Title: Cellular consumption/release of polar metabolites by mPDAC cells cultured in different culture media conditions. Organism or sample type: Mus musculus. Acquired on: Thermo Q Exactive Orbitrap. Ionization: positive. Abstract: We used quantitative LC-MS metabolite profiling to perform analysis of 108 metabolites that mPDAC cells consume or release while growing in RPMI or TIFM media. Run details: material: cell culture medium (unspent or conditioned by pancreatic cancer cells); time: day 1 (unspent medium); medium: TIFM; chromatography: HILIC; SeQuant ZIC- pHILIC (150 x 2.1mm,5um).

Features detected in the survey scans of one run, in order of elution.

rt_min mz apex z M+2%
5.88 82.284 1.6e5 - -
5.88 79.115 1.4e5 - -
5.88 74.227 1.4e5 - -
5.88 107.608 1.4e5 - -
5.88 93.455 1.3e5 - -
5.88 72.400 1.2e5 - -
5.88 70.637 1.1e5 - -
5.90 424.040 5.3e5 - -
5.90 638.005 4.6e5 - -
5.90 141.060 4.2e5 - -
5.90 159.560 2.6e5 - -
5.90 865.302 2.6e5 - -
5.90 159.443 2.5e5 - -
5.90 205.072 2.3e5 - -
5.90 301.951 2.0e5 - -
5.90 463.965 2.0e5 - -
5.90 115.950 1.9e5 - -
5.90 115.988 1.8e5 - -
5.90 437.023 1.8e5 - -
5.90 119.963 1.8e5 - -
5.90 119.329 1.6e5 - -
5.90 245.197 1.6e5 - -
5.90 115.995 1.4e5 - -
5.90 85.184 1.4e5 - -
5.90 85.213 1.4e5 - -
5.90 84.881 1.1e5 - -
5.92 181.010 4.1e5 - -
5.92 335.043 3.0e5 - -
5.92 311.041 3.0e5 - -
5.92 241.107 2.6e5 - -
5.92 183.090 2.4e5 - -
5.92 523.456 2.3e5 - -
5.92 198.099 2.3e5 - -
5.92 294.449 2.1e5 - -
5.92 232.649 1.9e5 - -
5.92 271.385 1.9e5 - -
5.92 125.920 1.8e5 - -
5.92 146.713 1.7e5 - -
5.92 85.207 1.6e5 - -
5.92 90.458 1.5e5 - -
5.92 81.207 1.3e5 - -
5.94 195.135 4.7e5 - -
5.94 553.841 4.1e5 - -
5.94 143.060 3.8e5 - -
5.94 335.038 2.8e5 - -
5.94 753.776 2.5e5 - -
5.94 133.073 2.3e5 - -
5.94 158.611 1.8e5 - -
5.94 97.534 1.5e5 - -
5.94 74.853 1.2e5 - -
5.94 87.603 1.1e5 - -
5.96 137.058 8.4e5 - -
5.96 74.097 6.7e5 - -
5.96 159.089 4.6e5 - -
5.96 753.789 2.6e5 - -
5.96 148.097 2.3e5 - -
5.96 98.816 2.1e5 - -
5.96 586.859 1.9e5 - -
5.96 72.699 1.0e5 - -
5.98 137.056 7.2e5 - -
5.98 245.127 4.8e5 - -
5.98 341.052 3.5e5 - -
5.98 82.647 1.4e5 - -
6.00 137.063 7.0e5 - -
6.00 119.036 4.8e5 - -
6.00 136.105 2.0e5 - -
6.00 541.365 1.6e5 - -
6.00 102.889 1.4e5 - -
6.00 312.401 1.4e5 - -
6.00 90.042 1.3e5 - -
6.00 75.486 1.3e5 - -
6.02 87.100 3.5e5 - -
6.02 110.035 1.7e5 - -
6.02 261.044 1.6e5 - -
6.02 74.221 1.6e5 - -
6.02 79.115 1.2e5 - -
6.04 269.138 7.1e5 - -
6.04 638.033 4.2e5 - -
6.04 345.131 3.3e5 - -
6.04 523.470 2.5e5 - -
6.04 185.092 2.4e5 - -
6.04 144.158 1.6e5 - -
6.04 411.565 1.5e5 - -
6.06 137.060 8.5e5 - -
6.06 355.165 2.4e5 - -
6.06 226.180 1.9e5 - -
6.06 172.097 1.3e5 - -
6.06 74.217 1.1e5 - -
6.08 201.160 6.5e5 - -
6.08 159.505 4.6e5 - -
6.08 127.422 3.8e5 - -
6.08 469.812 2.2e5 - -
6.08 638.338 1.7e5 - -
6.08 167.038 1.6e5 - -
6.08 395.815 1.5e5 - -
6.10 132.124 7.0e5 - -
6.10 195.089 2.1e5 - -
6.10 88.785 1.7e5 - -
6.10 301.948 1.3e5 - -
6.12 132.116 1.0e6 - -
6.12 469.437 5.4e5 - -
6.12 424.009 4.6e5 - -
6.12 329.142 2.3e5 - -
6.12 384.323 1.9e5 - -
6.12 136.076 1.8e5 - -
6.12 130.864 1.6e5 - -
6.12 113.827 1.5e5 - -
6.14 202.100 3.3e5 - -
6.14 277.200 3.1e5 - -
6.14 188.444 3.0e5 - -
6.14 425.302 1.9e5 - -
6.14 115.984 1.8e5 - -
6.14 464.221 1.7e5 - -
6.14 256.781 1.6e5 - -
6.14 206.238 1.6e5 - -
6.16 343.190 1.1e6 1 -
6.16 176.066 3.4e5 - -
6.16 79.029 3.3e5 - -
6.16 166.108 2.5e5 - -
6.16 73.029 1.7e5 - -
6.16 98.822 1.4e5 - -
6.16 109.253 1.1e5 - -
6.18 172.117 5.9e5 - -
6.18 91.113 2.9e5 - -
6.18 146.060 1.8e5 - -
6.18 229.200 1.7e5 - -
6.18 257.170 1.7e5 - -
6.18 74.853 1.2e5 - -
6.18 88.783 1.2e5 - -
6.18 74.540 1.1e5 - -
6.18 96.145 1.1e5 - -
6.18 73.610 9.2e4 - -
6.20 192.066 5.5e5 - -
6.20 218.123 3.0e5 - -
6.20 193.134 2.6e5 - -
6.20 470.441 2.1e5 - -
6.20 250.892 1.7e5 - -
6.20 341.044 1.6e5 - -
6.20 482.406 1.6e5 - -
6.20 506.440 1.5e5 - -
6.20 189.124 1.2e5 - -
6.20 98.793 1.2e5 - -
6.20 85.198 9.4e4 - -
6.22 132.114 8.1e5 - -
6.22 237.137 4.1e5 - -
6.22 313.177 3.1e5 - -
6.22 280.166 2.3e5 - -
6.22 75.032 2.0e5 - -
6.22 238.181 1.6e5 - -
6.22 85.205 1.4e5 - -
6.23 132.085 6.3e5 - -
6.23 152.074 3.1e5 - -
6.23 223.157 2.6e5 - -
6.23 514.314 2.2e5 - -
6.23 137.062 2.1e5 - -
6.23 154.045 1.9e5 - -
6.23 798.690 1.8e5 - -
6.23 173.137 1.5e5 - -
6.23 134.081 1.1e5 - -
6.23 638.503 1.1e5 - -
6.25 237.197 4.9e5 - -
6.25 178.123 3.0e5 - -
6.25 257.150 2.4e5 - -
6.25 191.104 2.0e5 - -
6.25 250.888 1.8e5 - -
6.25 200.165 1.8e5 - -
6.27 85.029 7.3e5 - -
6.27 290.269 1.1e5 - -
6.29 356.260 2.7e5 - -
6.29 148.070 1.3e5 - -
6.29 224.125 1.2e5 - -
6.31 128.954 2.6e5 - -
6.31 74.226 1.1e5 - -
6.33 159.502 4.9e5 - -
6.35 204.145 7.8e5 - -
6.35 553.842 2.7e5 - -
6.37 100.112 3.9e5 - -
6.37 261.122 2.4e5 - -
6.37 115.978 2.2e5 - -
6.37 294.445 2.2e5 - -
6.37 384.588 1.5e5 - -
6.39 204.105 7.7e5 - -
6.39 172.054 7.5e5 - -
6.39 145.050 6.6e5 - -
6.39 213.154 3.3e5 - -
6.39 86.060 3.0e5 - -
6.39 679.294 2.9e5 - -
6.39 662.519 2.0e5 - -
6.39 149.337 1.7e5 - -
6.41 173.115 2.6e5 - -
6.41 195.122 2.5e5 - -
6.43 144.102 1.1e6 - -
6.43 638.024 5.4e5 - -
6.43 102.092 4.7e5 - -
6.43 100.112 4.5e5 - -
6.43 130.087 2.9e5 - -
6.43 156.077 2.8e5 - -
6.45 210.080 3.1e5 - -
6.45 283.123 2.6e5 - -
6.45 162.113 2.6e5 - -
6.45 244.192 2.5e5 - -
6.45 74.235 2.0e5 - -
6.45 74.218 1.7e5 - -
6.45 74.540 1.7e5 - -
6.45 80.500 1.5e5 - -
6.47 395.815 2.6e5 - -
6.47 115.988 2.0e5 - -
6.47 117.451 1.8e5 - -
6.47 85.185 1.6e5 - -
6.49 424.004 9.9e5 - -
6.49 120.102 7.2e5 - -
6.49 188.446 6.4e5 - -
6.49 335.015 5.2e5 - -
6.49 199.181 4.8e5 - -
6.49 135.067 4.6e5 - -
6.49 668.179 4.5e5 - -
6.49 166.090 3.9e5 - -
6.49 662.497 2.8e5 - -
6.49 159.499 2.5e5 - -
6.49 98.826 2.4e5 - -
6.49 98.828 1.8e5 - -
6.51 355.369 4.2e5 - -
6.51 212.140 3.7e5 - -
6.51 437.023 2.4e5 - -
6.51 113.241 2.3e5 - -
6.53 141.114 9.2e5 - -
6.53 678.291 7.7e5 - -
6.53 865.306 4.8e5 - -
6.53 174.132 2.5e5 - -
6.53 119.963 2.5e5 - -
6.53 133.108 2.2e5 - -
6.55 234.078 3.9e5 - -
6.55 85.261 3.3e5 - -
6.57 133.099 1.0e6 - -
6.57 134.106 9.7e5 - -
6.57 132.089 7.6e5 - -
6.57 99.055 5.4e5 - -
6.57 384.585 3.1e5 - -
6.57 667.687 3.0e5 - -
6.57 74.227 2.3e5 - -
6.59 523.457 6.3e5 - -
6.59 668.153 4.8e5 - -
6.59 464.245 4.5e5 - -
6.59 87.603 3.8e5 - -
6.59 85.209 3.0e5 - -
6.61 343.190 9.1e5 - -
6.61 159.563 7.2e5 - -
6.61 159.445 7.0e5 - -
6.61 109.809 5.3e5 - -
6.61 184.730 4.9e5 - -
6.61 360.177 4.7e5 - -
6.61 81.562 2.9e5 - -
6.63 132.096 9.4e5 - -
6.63 113.071 6.3e5 - -
6.63 250.889 6.0e5 - -
6.63 301.950 5.1e5 - -
6.63 162.562 4.9e5 - -
6.63 146.713 4.7e5 - -
6.63 115.980 4.6e5 - -
6.63 115.985 3.8e5 - -
6.63 81.207 3.6e5 - -
6.63 158.611 3.5e5 - -
6.63 82.646 3.3e5 - -
6.63 85.205 3.0e5 - -
6.65 271.386 6.3e5 - -
6.65 294.447 6.3e5 - -
6.65 464.188 5.5e5 - -
6.65 232.649 5.4e5 - -
6.65 89.217 5.4e5 - -
6.65 586.860 5.1e5 - -
6.65 92.482 4.8e5 - -
6.65 165.625 4.6e5 - -
6.65 98.819 4.3e5 - -
6.65 97.533 4.3e5 - -
6.65 271.094 4.2e5 - -
6.65 152.945 4.1e5 - -
6.65 245.196 4.1e5 - -
6.65 128.709 3.9e5 - -
6.65 74.219 3.8e5 - -
6.65 167.025 3.8e5 - -
6.65 85.203 3.6e5 - -
6.65 88.810 3.5e5 - -
6.65 74.205 3.5e5 - -
6.65 80.151 3.4e5 - -
6.65 85.197 3.3e5 - -
6.65 96.145 3.1e5 - -
6.65 73.611 2.9e5 - -
6.65 74.195 2.4e5 - -
6.67 321.203 1.0e6 - -
6.67 523.465 7.7e5 - -
6.67 668.649 6.4e5 - -
6.67 216.328 5.6e5 - -
6.67 256.783 5.3e5 - -
6.67 437.021 5.2e5 - -
6.67 107.608 4.8e5 - -
6.67 271.362 4.8e5 - -
6.67 668.123 4.8e5 - -
6.67 211.764 4.4e5 - -
6.67 341.048 4.3e5 - -
6.67 329.140 4.2e5 - -
6.67 90.458 4.1e5 - -
6.67 72.699 3.6e5 - -
6.67 99.431 3.6e5 - -
6.67 90.043 3.5e5 - -
6.67 287.220 3.3e5 - -
6.67 74.852 3.2e5 - -
6.67 86.420 3.2e5 - -
6.69 662.509 7.5e5 - -
6.69 350.415 6.7e5 - -
6.69 192.273 5.0e5 - -
6.69 638.342 4.6e5 - -
6.69 206.223 4.6e5 - -
6.69 144.157 4.6e5 - -
6.69 176.484 4.5e5 - -
6.69 86.032 4.4e5 - -
6.69 98.002 4.4e5 - -
6.69 197.556 4.3e5 - -
6.69 168.776 4.1e5 - -
6.69 173.116 4.0e5 - -
6.69 264.963 4.0e5 - -
6.69 104.427 3.7e5 - -
6.69 159.090 3.6e5 - -
6.69 74.228 2.9e5 - -
6.71 270.085 5.4e5 - -
6.71 85.261 4.7e5 - -
6.71 79.115 3.5e5 - -
6.73 141.040 7.5e5 - -
6.73 753.797 7.2e5 - -
6.73 149.337 4.6e5 - -
6.73 257.148 4.4e5 - -
6.73 320.609 2.9e5 - -
6.75 373.062 6.4e5 - -
6.75 272.080 6.3e5 - -
6.75 336.085 6.0e5 - -
6.75 134.106 5.9e5 - -
6.75 224.269 3.5e5 - -
6.77 286.098 5.5e5 - -
6.77 474.182 3.5e5 - -
6.77 178.073 3.1e5 - -
6.77 314.146 2.9e5 - -
6.79 150.051 6.1e5 - -
6.79 376.140 4.1e5 - -
6.79 388.191 3.7e5 - -
6.81 307.045 1.0e6 - -
6.81 74.097 7.8e5 - -
6.81 422.128 5.1e5 - -
6.83 125.071 4.9e5 - -
6.83 477.167 3.8e5 - -
6.83 127.087 3.0e5 - -
6.83 82.284 1.7e5 - -
6.83 433.242 1.5e5 - -
6.85 207.125 6.0e5 - -
6.87 191.085 6.5e5 - -
6.87 144.081 4.7e5 - -
6.87 260.163 3.9e5 - -
6.87 95.342 3.4e5 - -
6.87 199.108 2.7e5 - -
6.89 151.056 4.7e5 - -
6.89 361.147 4.6e5 - -
6.89 230.140 1.9e5 - -
6.89 78.587 1.9e5 - -
6.89 207.104 1.9e5 - -
6.89 134.032 1.8e5 - -
6.89 240.110 1.4e5 - -
6.89 201.160 1.2e5 - -
6.89 99.431 1.2e5 - -
6.91 150.067 6.3e5 - -
6.91 150.040 6.1e5 - -
6.91 150.075 4.5e5 - -
6.91 165.114 3.2e5 - -
6.91 228.036 2.4e5 - -
6.91 205.107 2.4e5 - -
6.91 424.005 1.9e5 - -
6.91 523.466 1.9e5 - -
6.91 238.181 1.9e5 - -
6.91 464.219 1.8e5 - -
6.91 679.294 1.5e5 - -
6.91 173.137 1.4e5 - -
6.91 74.219 1.1e5 - -
6.91 87.027 1.1e5 - -
6.91 246.243 1.0e5 - -
6.93 118.083 1.0e6 - -
6.93 150.042 5.0e5 - -
6.93 150.078 5.0e5 - -
6.93 355.369 4.0e5 - -
6.93 102.055 2.7e5 - -
6.93 206.115 2.6e5 - -
6.93 74.024 2.6e5 - -
6.93 150.032 2.6e5 - -
6.93 194.023 2.4e5 - -
6.93 246.124 2.1e5 - -
6.93 130.066 2.0e5 - -
6.93 335.048 1.9e5 - -
6.93 224.287 1.2e5 - -
6.93 150.084 1.2e5 - -
6.93 227.080 1.1e5 - -
6.93 100.076 8.0e4 - -
6.95 132.081 4.3e5 - -
6.95 206.095 2.7e5 - -
6.95 249.062 2.6e5 - -
